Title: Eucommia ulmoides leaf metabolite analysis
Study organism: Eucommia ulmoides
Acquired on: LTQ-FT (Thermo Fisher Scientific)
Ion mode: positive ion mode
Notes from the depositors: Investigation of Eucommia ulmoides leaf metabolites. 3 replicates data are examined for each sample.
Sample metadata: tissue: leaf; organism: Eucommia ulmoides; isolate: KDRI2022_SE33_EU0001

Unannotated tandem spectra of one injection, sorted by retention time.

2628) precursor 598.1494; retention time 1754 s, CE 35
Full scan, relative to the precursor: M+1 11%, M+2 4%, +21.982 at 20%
**abundant, above 25% of base peak** 303.0671 304.0911 466.0778 521.5690
**less abundant, 5-25%** 351.2052 448.1824 465.0580 512.5922 554.0329 580.3098

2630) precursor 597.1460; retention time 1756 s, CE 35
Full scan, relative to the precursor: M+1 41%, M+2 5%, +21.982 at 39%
**abundant, above 25% of base peak** 303.1033 465.1513
**less abundant, 5-25%** 345.1472 435.2430 447.0287 521.0707 579.1655
**low abundance, below 5%** 512.2532 521.6885 553.1490

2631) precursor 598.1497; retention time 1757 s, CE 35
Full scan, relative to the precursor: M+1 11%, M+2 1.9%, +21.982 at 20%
**abundant, above 25% of base peak** 303.1385 304.1313 435.4249 447.6710 465.7561 512.6746 521.8417 554.3406 566.1284 579.2997

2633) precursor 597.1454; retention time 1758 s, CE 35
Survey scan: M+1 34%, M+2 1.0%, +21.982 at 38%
**abundant, above 25% of base peak** 303.0880 435.3759 465.0546 512.5540 521.0565 521.7328 579.2917
**less abundant, 5-25%** 445.3432 447.1426 553.1793

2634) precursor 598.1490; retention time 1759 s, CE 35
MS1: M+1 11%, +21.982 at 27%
**abundant, above 25% of base peak** 466.1203 521.5422 522.2273
**less abundant, 5-25%** 303.0233 303.9771 351.2402 512.8060 534.9785 554.2883 580.3289

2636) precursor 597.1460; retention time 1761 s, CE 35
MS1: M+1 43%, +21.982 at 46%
**abundant, above 25% of base peak** 434.3312 512.0610 521.2972 579.2302
**less abundant, 5-25%** 435.3630 445.3616 465.2795 512.7012 534.3893 553.2202

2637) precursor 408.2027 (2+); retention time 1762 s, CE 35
**abundant, above 25% of base peak** 358.7737 385.2656 634.1850
**less abundant, 5-25%** 165.0551 197.1720 259.1303 619.1133
**low abundance, below 5%** 438.1048 635.3078 716.1859

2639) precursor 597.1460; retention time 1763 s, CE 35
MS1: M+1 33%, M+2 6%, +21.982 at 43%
**abundant, above 25% of base peak** 445.3950 512.3867 521.2341 579.1527
**less abundant, 5-25%** 434.1805 435.9018 453.0311 534.3290 553.1418 578.1069

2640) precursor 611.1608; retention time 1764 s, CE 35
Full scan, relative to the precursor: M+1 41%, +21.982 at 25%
**abundant, above 25% of base peak** 397.2253 398.2399 448.2070 449.2413 578.3246
**less abundant, 5-25%** 303.1434 366.2356 399.2394 450.2005 581.1840

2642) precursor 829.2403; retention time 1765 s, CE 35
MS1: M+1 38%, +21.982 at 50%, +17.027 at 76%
**abundant, above 25% of base peak** 303.1301 304.0997 579.0517 580.0248 672.2433 797.2578
**less abundant, 5-25%** 552.0462 553.2819 581.0746 793.1448

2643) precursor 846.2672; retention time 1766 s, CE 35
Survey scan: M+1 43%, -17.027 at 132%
**abundant, above 25% of base peak** 571.1539
**less abundant, 5-25%** 648.5221 666.8267 771.8083 813.3013 827.2916 828.2386
**low abundance, below 5%** 588.8510 772.4223 828.9233

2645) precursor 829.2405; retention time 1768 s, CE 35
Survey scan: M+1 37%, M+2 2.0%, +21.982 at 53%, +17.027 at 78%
**abundant, above 25% of base peak** 303.1122 304.1302 553.2842 579.0519 580.0672 581.1339 672.3179 797.3133
**less abundant, 5-25%** 534.0119 810.2667
